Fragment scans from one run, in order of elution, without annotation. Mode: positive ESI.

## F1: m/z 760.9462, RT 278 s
464.281	999
465.285	320
466.282	100
482.291	144
486.265	95
500.302	140
504.275	271
505.274	92
522.284	836
523.286	270

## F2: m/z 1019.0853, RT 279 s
462.269	169
464.281	849
465.284	305
480.280	122
482.292	407
483.299	127
500.301	601
501.304	190
522.284	999
523.290	216

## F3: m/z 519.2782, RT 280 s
148.004	463
215.180	87
339.268	195
397.270	272
464.281	999
465.286	342
466.284	104
486.264	622
502.229	177
504.275	338

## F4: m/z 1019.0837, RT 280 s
462.267	166
464.282	869
465.283	221
482.291	366
483.295	113
498.285	114
500.301	616
501.307	219
522.287	999
523.288	277

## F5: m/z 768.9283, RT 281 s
339.260	67
464.281	999
465.287	306
466.285	100
482.290	125
500.307	53
504.275	59
522.287	135
523.286	48
544.260	62

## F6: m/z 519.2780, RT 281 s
126.021	115
148.003	570
339.264	201
397.268	284
464.282	999
465.286	367
466.278	118
486.264	730
502.229	209
504.275	417

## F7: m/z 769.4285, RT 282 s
339.264	64
464.282	999
465.282	363
466.281	116
482.292	107
500.304	79
504.272	95
522.289	202
523.292	62
544.263	85

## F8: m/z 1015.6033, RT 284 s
462.265	261
464.280	999
465.284	388
466.284	118
480.274	108
482.291	206
500.303	219
504.274	92
522.285	322
523.289	128

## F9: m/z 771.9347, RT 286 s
339.266	59
464.281	999
465.285	340
466.284	99
482.287	101
500.303	80
504.273	130
522.283	341
523.291	109
544.267	194

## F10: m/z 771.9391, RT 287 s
464.279	999
465.284	383
466.278	89
482.296	149
502.236	71
504.275	174
505.281	70
522.284	483
523.287	204
544.270	214

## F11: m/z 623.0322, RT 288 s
331.954	142
393.969	250
413.976	159
415.969	148
455.987	179
475.993	248
477.990	417
540.007	999
558.016	347
623.033	907

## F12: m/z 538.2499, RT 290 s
104.107	27
125.001	45
148.005	40
184.073	999
185.079	85
502.228	48
518.325	30
520.236	108
521.248	42
538.249	426

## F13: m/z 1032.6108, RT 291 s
464.282	999
465.286	264
466.283	83
482.291	261
483.299	66
500.303	280
501.301	67
518.324	74
522.284	146
544.264	64

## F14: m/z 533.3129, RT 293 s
104.107	121
124.999	44
184.073	999
363.303	27
381.312	119
382.316	40
399.324	169
400.326	60
500.312	20
518.323	88

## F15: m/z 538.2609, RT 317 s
104.110	266
148.002	515
184.074	999
395.251	136
413.268	149
484.243	115
502.257	106
520.242	155
521.244	105
536.337	95

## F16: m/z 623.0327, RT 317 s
331.954	157
393.969	192
413.982	167
415.973	177
455.988	204
475.993	255
477.987	394
540.006	999
558.016	365
623.030	935

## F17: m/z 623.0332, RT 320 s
331.952	131
393.970	194
413.977	159
415.971	132
455.989	158
475.995	207
477.987	450
540.006	999
558.015	310
623.033	968

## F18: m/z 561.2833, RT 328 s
142.939	345
198.140	40
365.322	47
441.334	51
461.301	313
462.305	128
481.324	47
540.206	43
559.256	61
561.280	999

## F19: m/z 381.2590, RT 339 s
126.092	38
184.072	144
186.994	44
187.152	56
208.128	41
209.115	61
213.164	45
282.187	39
379.238	171
381.255	999

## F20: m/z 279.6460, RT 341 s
105.071	203
124.998	790
181.028	194
184.074	896
185.074	166
190.971	176
216.979	426
233.136	223
240.100	999
241.091	279

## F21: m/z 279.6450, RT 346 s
104.107	224
112.991	77
149.010	141
167.021	83
184.073	999
190.961	103
216.978	308
228.975	212
240.100	193
258.042	91

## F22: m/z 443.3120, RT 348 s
135.117	48
137.046	159
149.130	98
175.154	49
177.169	87
184.067	77
189.161	87
203.172	78
397.337	51
443.312	999

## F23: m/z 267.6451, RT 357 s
98.985	135
104.109	316
112.992	140
149.016	166
181.022	80
184.072	999
190.965	132
210.978	89
216.977	242
228.978	364

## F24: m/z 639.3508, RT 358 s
181.010	135
184.075	196
199.021	536
341.205	111
419.324	180
437.338	156
463.235	110
463.317	999
464.319	301
639.356	811

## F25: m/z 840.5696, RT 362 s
104.107	272
105.110	16
146.981	32
339.287	19
485.263	751
486.265	187
487.265	32
544.335	999
545.338	247
546.341	48

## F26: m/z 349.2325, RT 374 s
209.119	121
247.925	50
248.994	46
253.195	53
299.122	53
349.232	999

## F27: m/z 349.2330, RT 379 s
209.114	114
235.131	76
287.146	43
299.095	56
333.179	40
349.233	999

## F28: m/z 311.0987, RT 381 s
105.068	16
210.078	19
239.061	32
257.070	28
259.071	44
264.053	72
265.052	17
279.074	999
280.076	127
311.098	178

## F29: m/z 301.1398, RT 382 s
104.111	241
112.992	173
136.919	98
149.008	103
184.074	999
190.968	244
192.956	98
216.977	279
228.974	184
240.097	116

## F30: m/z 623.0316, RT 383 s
331.952	146
393.972	241
415.972	177
455.988	284
475.993	304
477.990	433
540.006	950
541.007	149
558.018	331
623.034	999

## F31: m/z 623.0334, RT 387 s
184.073	148
393.962	170
413.975	149
415.971	126
455.985	193
475.996	247
477.989	411
540.008	982
558.015	310
623.031	999

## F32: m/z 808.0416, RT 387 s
104.109	411
146.979	46
184.071	196
487.274	279
488.254	50
488.294	65
524.363	77
546.349	999
547.284	44
547.346	286

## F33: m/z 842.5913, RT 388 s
104.108	434
146.981	74
184.066	50
487.280	942
488.279	234
489.285	47
546.238	53
546.350	999
547.350	235
548.366	66

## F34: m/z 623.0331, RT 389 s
331.952	134
393.969	265
413.980	172
455.983	208
475.996	238
477.989	399
540.008	999
541.004	134
558.011	297
623.032	825

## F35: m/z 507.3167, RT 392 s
104.101	166
127.040	115
159.126	141
175.145	216
184.072	999
191.182	117
201.163	434
219.179	124
241.192	116
381.182	124

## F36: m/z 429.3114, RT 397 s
109.099	483
184.032	427
184.073	999
194.110	500
217.129	411
257.142	416
294.231	422
371.164	550
393.297	394
427.310	433

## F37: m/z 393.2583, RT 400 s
134.999	65
156.991	57
184.074	73
187.145	50
223.132	81
265.150	46
336.165	53
391.241	71
393.259	999

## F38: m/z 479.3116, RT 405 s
125.029	20
137.047	33
140.073	27
184.076	106
185.084	22
224.120	20
230.159	19
292.988	22
477.319	84
479.309	999

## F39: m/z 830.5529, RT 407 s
135.009	66
184.071	465
647.483	999
648.489	273
649.480	89
771.357	79
771.480	412
772.488	237
773.521	71
830.558	552

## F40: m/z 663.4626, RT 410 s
184.072	235
185.071	16
218.925	20
288.924	21
333.237	85
334.241	34
355.216	24
357.249	18
493.324	16
663.466	999

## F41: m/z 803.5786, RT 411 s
184.074	74
331.224	23
333.151	19
333.237	999
334.240	184
335.240	20
493.325	444
494.329	165
495.305	19
495.341	25

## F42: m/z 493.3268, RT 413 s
104.106	46
124.999	31
133.101	10
162.136	11
184.073	399
185.084	14
191.179	12
236.972	12
285.023	13
493.328	999

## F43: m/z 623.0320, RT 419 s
331.952	166
393.965	206
413.974	142
415.975	176
455.983	192
475.992	244
477.987	420
540.007	934
558.016	313
623.034	999

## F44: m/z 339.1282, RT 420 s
257.074	36
259.067	23
264.018	25
264.046	45
277.086	19
279.073	999
279.995	20
280.072	151
297.082	635
298.085	143

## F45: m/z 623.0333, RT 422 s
331.951	147
393.975	250
413.978	186
415.971	166
455.983	197
475.988	219
477.988	383
540.004	999
558.015	345
623.034	928

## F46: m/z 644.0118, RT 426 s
104.111	27
177.169	29
184.066	93
331.223	999
332.177	72
332.227	372
333.234	40
335.254	232
366.262	38
384.180	28

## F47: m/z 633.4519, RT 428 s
95.037	22
184.073	114
217.181	20
301.207	25
364.888	21
612.402	20
633.455	999

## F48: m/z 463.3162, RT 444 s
135.009	34
140.998	36
158.087	34
184.072	129
193.922	33
326.189	33
402.373	31
463.316	999

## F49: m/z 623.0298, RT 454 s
331.958	183
393.970	302
413.973	191
415.971	152
455.987	184
475.992	192
477.989	424
540.006	999
558.015	237
623.030	773

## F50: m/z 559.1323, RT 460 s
128.105	57
184.056	61
203.017	52
264.158	54
299.052	71
301.058	64
323.302	64
559.133	999

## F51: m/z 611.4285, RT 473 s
96.051	11
108.048	10
125.020	17
200.955	57
201.074	46
336.921	14
535.402	9
609.305	26
609.379	46
611.426	999

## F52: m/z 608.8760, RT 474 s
184.081	118
200.951	999
202.994	71
226.949	120
270.980	192
283.249	81
306.966	72
313.243	71
336.916	169
386.915	69

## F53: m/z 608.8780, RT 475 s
104.115	76
134.995	99
158.962	104
200.953	999
226.944	113
270.980	117
284.927	82
325.191	85
336.912	94
606.386	96

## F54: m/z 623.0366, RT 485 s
329.231	126
393.969	247
413.973	192
415.979	171
455.992	162
475.987	229
477.990	334
540.007	999
558.009	281
623.035	976

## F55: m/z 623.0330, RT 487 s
331.958	120
393.971	195
413.969	160
415.970	138
455.989	233
475.986	207
477.993	431
540.002	906
558.014	288
623.034	999

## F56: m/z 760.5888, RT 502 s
184.073	999
185.068	48
216.923	55
226.952	98
286.956	31
352.907	39
360.320	183
361.327	40
425.340	141
760.585	32

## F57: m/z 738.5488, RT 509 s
184.074	41
190.918	53
200.946	121
216.923	62
226.953	60
270.981	46
326.891	52
484.323	47
735.510	47
738.548	999

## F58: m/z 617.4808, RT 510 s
184.890	225
195.099	594
200.949	292
226.957	242
280.892	309
335.217	744
540.002	601
558.008	225
615.463	378
617.484	999

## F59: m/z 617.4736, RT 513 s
158.968	62
200.953	66
216.931	119
217.079	59
226.942	62
335.220	154
336.192	75
393.975	72
540.009	70
617.474	999

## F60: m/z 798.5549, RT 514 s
146.983	124
184.071	999
185.071	56
226.951	54
615.495	211
616.509	49
617.498	35
739.486	130
740.483	45
798.565	55

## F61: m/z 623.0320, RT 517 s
331.955	136
393.969	254
413.978	115
415.966	184
455.984	152
475.999	225
477.987	463
540.004	999
558.014	326
623.032	765

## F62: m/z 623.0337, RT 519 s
289.945	112
393.965	218
415.968	148
455.981	247
475.986	168
477.985	358
540.004	999
541.013	177
558.013	346
623.029	656

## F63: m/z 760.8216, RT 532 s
158.968	309
184.073	999
185.078	88
200.951	148
216.922	373
218.919	121
226.950	493
294.931	88
352.874	110
352.894	129

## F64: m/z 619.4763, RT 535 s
331.960	158
351.960	119
393.936	114
393.969	188
455.995	168
476.007	232
477.987	287
539.999	999
541.033	161
558.026	214

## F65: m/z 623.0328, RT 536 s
216.920	244
226.952	393
351.963	177
393.977	236
455.990	198
475.988	258
477.957	267
477.995	343
540.008	999
623.029	815

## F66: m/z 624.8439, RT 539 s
158.968	58
200.956	55
216.920	61
226.949	66
393.972	58
477.985	71
540.003	148
621.911	63
622.031	999
623.038	181

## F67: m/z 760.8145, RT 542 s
158.963	316
184.070	481
200.951	296
216.918	272
218.919	140
226.951	999
294.933	85
352.896	281
420.888	104
488.871	116

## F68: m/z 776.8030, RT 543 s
135.003	110
158.962	198
184.073	999
185.079	68
200.951	482
226.952	252
232.906	105
270.965	82
294.934	70
336.921	159

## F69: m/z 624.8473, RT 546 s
158.966	55
216.920	80
226.948	70
475.990	56
477.986	74
540.003	156
558.016	74
621.917	95
622.029	999
623.020	203

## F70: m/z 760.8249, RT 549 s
158.963	301
184.071	464
200.955	332
216.898	149
216.925	428
218.918	149
226.950	999
352.869	192
352.904	190
420.889	96

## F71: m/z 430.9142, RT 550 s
158.936	113
158.963	999
226.951	442
227.958	67
429.301	106

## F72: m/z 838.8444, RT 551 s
158.946	51
158.963	64
200.953	128
216.923	53
226.951	999
244.968	44
294.941	154
362.918	197
363.845	44
430.908	197

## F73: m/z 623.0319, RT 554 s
158.965	215
226.948	210
291.930	106
393.978	238
455.984	218
475.994	218
477.991	267
540.005	999
558.006	198
623.026	955

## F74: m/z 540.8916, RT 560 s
135.001	176
158.963	113
200.914	146
200.950	999
216.921	64
226.955	81
264.264	247
265.264	103
270.975	90
282.277	166

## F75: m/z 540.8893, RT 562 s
135.002	65
200.950	363
226.943	35
252.270	153
264.206	44
264.267	999
265.236	39
265.267	211
282.278	130
283.286	63

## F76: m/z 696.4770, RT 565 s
158.967	41
200.952	28
216.920	79
218.918	24
226.951	103
560.329	23
560.499	999
561.500	348
562.450	22
562.501	64

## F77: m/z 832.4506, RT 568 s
158.963	343
200.951	43
216.923	90
226.951	999
244.979	44
294.940	53
310.926	32
352.890	76
362.922	56
560.494	109

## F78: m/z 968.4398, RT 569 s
158.965	119
216.920	83
226.950	999
294.935	52
352.875	54
362.921	126
420.895	67
430.907	57
488.865	48
560.485	40

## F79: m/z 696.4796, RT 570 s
135.005	78
158.965	217
200.949	222
216.923	323
218.919	192
226.950	797
560.406	97
560.499	999
561.504	519
562.502	106

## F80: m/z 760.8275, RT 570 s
158.962	460
200.959	194
216.922	476
218.919	150
226.953	999
284.915	80
352.893	195
354.901	134
420.879	63
560.495	65

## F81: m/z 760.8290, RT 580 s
158.964	232
200.954	95
216.925	399
218.925	88
226.951	999
227.956	70
352.894	95
354.895	75
362.925	64
420.870	71

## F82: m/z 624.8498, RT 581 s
158.963	242
200.954	83
216.918	292
218.922	130
226.950	377
332.937	57
478.004	95
540.016	119
622.030	999
623.038	233

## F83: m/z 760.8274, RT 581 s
158.962	178
200.951	178
216.922	427
218.919	267
226.949	999
294.938	92
352.888	125
354.894	77
362.929	98
420.884	202

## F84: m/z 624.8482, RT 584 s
158.962	345
200.951	89
216.920	294
218.919	81
226.951	529
540.007	130
621.941	143
622.031	999
623.020	123
623.044	120

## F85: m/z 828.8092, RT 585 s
158.963	239
200.954	99
216.922	716
218.920	117
226.948	999
294.941	193
352.895	330
354.892	119
420.887	131
498.902	102

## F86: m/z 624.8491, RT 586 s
158.967	224
200.949	87
216.922	461
218.919	137
226.951	410
331.958	89
540.013	296
558.027	109
622.023	999
623.031	177

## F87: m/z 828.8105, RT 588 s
158.964	126
216.922	367
218.917	101
226.951	999
294.939	144
352.891	193
354.896	125
362.915	83
420.879	90
430.913	105

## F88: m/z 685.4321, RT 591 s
685.431	999

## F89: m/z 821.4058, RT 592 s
158.959	112
216.924	93
226.951	315
344.861	81
352.889	107
422.890	68
685.339	115
685.435	999
686.430	434
687.412	107

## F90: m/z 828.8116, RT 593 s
158.965	139
166.100	133
216.921	423
218.922	113
226.910	97
226.952	999
227.955	104
352.894	125
362.921	120
420.875	125

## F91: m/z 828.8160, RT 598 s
134.998	96
216.924	539
218.922	102
226.917	180
226.951	999
284.906	118
294.936	107
352.899	261
362.930	107
420.884	157

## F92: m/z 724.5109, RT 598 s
200.954	68
216.922	80
226.952	231
588.530	313
589.531	159
685.295	60
685.436	999
686.442	412
687.415	54
687.450	55

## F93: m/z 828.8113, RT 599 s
134.999	85
158.967	169
216.924	468
218.918	139
226.950	999
270.972	98
352.894	129
362.923	117
420.888	117
488.875	90

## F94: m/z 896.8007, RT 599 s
158.960	179
200.958	169
216.924	759
226.952	999
270.978	124
352.902	266
362.922	157
420.882	254
430.903	119
430.928	170

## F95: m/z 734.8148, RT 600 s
134.999	149
158.964	309
190.924	82
200.952	221
216.923	90
218.917	67
226.951	999
270.976	121
326.903	64
362.926	86

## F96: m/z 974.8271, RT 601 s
158.964	114
200.948	83
226.952	999
227.968	87
294.938	194
362.925	410
430.911	439
431.915	69
498.886	127
566.893	100

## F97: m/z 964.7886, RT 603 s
158.963	204
200.954	122
216.918	294
226.949	999
294.934	171
352.893	296
362.893	123
420.892	184
430.915	125
488.866	186

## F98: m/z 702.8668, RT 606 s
158.919	33
158.965	255
200.959	35
218.917	18
226.951	999
227.954	88
228.955	24
294.939	85
362.927	140
430.913	28

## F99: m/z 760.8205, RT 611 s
158.968	231
200.955	124
216.918	380
218.923	96
226.895	81
226.951	999
352.889	205
354.891	153
362.926	93
420.875	112

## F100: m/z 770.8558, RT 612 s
158.964	168
158.995	21
200.952	19
226.952	999
227.956	46
294.936	57
362.925	139
430.914	51
438.917	18
498.907	34

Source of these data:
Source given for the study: animalia
Instrument: maXis
Preparation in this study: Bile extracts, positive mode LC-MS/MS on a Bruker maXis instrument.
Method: positive mode LC-MS/MS, maXis
Material: bile
Study: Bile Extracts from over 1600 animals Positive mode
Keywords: Bile Acids, Animals, Bile Salts
Accession: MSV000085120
